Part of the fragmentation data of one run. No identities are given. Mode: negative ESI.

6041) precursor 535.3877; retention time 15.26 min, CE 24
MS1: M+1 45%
{"ions": [[58.948, 9], [89.023, 100], [92.074, 31], [162.959, 10], [250.941, 13], [321.880, 12]]}

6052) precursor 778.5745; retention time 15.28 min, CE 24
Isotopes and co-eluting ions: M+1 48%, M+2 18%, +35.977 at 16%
{"ions": [[59.012, 8], [92.076, 5], [253.218, 10], [255.233, 66], [256.236, 12], [281.249, 6], [303.234, 11], [329.249, 17], [331.265, 100], [332.268, 18], [464.315, 12], [466.330, 7], [704.560, 11], [778.578, 8]]}

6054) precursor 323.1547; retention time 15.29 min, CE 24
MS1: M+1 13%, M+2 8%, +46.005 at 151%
{"ions": [[92.073, 15], [131.826, 15], [167.164, 14], [181.849, 14], [191.056, 22], [255.234, 30], [323.154, 100]]}

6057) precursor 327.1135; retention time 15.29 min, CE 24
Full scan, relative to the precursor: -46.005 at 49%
{"ions": [[75.920, 45], [109.915, 47], [118.922, 48], [325.186, 100]]}

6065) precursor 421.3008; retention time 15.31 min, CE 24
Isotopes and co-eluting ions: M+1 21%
{"ions": [[59.013, 8], [71.103, 7], [73.054, 7], [83.883, 8], [89.023, 100], [92.073, 25], [188.971, 13], [221.743, 10], [409.903, 9]]}

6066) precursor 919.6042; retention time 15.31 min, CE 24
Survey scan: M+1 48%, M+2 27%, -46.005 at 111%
{"ions": [[92.074, 36], [100.933, 43], [115.919, 74], [125.117, 13], [127.000, 22], [138.004, 17], [158.975, 100], [208.025, 15], [741.608, 70], [873.695, 20], [911.992, 17]]}

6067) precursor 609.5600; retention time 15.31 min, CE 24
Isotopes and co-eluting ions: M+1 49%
{"ions": [[76.958, 63], [92.076, 66], [127.000, 100], [237.738, 80], [245.230, 60], [521.305, 68]]}

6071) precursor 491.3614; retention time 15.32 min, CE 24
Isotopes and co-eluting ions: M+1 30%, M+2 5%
{"ions": [[53.268, 45], [58.807, 40], [60.306, 47], [92.076, 100], [112.616, 49], [219.157, 53]]}

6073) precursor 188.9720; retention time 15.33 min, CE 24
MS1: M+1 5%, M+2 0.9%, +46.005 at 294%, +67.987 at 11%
{"ions": [[59.013, 44], [143.898, 16], [144.897, 18], [145.898, 16], [156.894, 41], [159.014, 44], [159.893, 25], [160.016, 15], [160.893, 24], [160.976, 100], [161.012, 12], [161.893, 17], [187.010, 9], [188.971, 21]]}

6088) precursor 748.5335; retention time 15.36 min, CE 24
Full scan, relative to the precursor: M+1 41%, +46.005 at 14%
{"ions": [[78.958, 28], [92.074, 100], [92.079, 29], [101.063, 24], [152.995, 47], [182.906, 29], [283.266, 39], [301.219, 97], [329.250, 78], [387.767, 33], [415.842, 35], [464.314, 30], [475.973, 27], [647.322, 30]]}

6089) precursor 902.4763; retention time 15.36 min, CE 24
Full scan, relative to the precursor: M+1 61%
{"ions": [[76.040, 31], [92.073, 100], [92.078, 46], [96.959, 57], [102.041, 32], [281.249, 44], [341.341, 40], [446.235, 44], [503.886, 44], [753.133, 44], [833.356, 53]]}

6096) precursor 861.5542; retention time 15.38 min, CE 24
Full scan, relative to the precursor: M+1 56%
{"ions": [[69.102, 26], [287.831, 33], [440.337, 32], [545.226, 33], [557.567, 35], [861.549, 100]]}

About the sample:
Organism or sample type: Homo sapiens
MS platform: Thermo Q Exactive Orbitrap
Study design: Untargeted lipidomics of three human cell types (THP1, K562 and mobilized peripheral blood CD34+ cells) at baseline, focusing on phospholipids relevant to endosomal antiviral immunity. The design compares cell types, each with three replicates, in both ionisation polarities.
Preparation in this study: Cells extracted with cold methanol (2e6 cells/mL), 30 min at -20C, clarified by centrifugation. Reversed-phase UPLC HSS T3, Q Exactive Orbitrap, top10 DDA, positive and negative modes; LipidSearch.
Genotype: IFITM3 overexpression
Strain: THP1
Material: cultured cells
Run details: group: THP1 Oe-IFITM3
Project: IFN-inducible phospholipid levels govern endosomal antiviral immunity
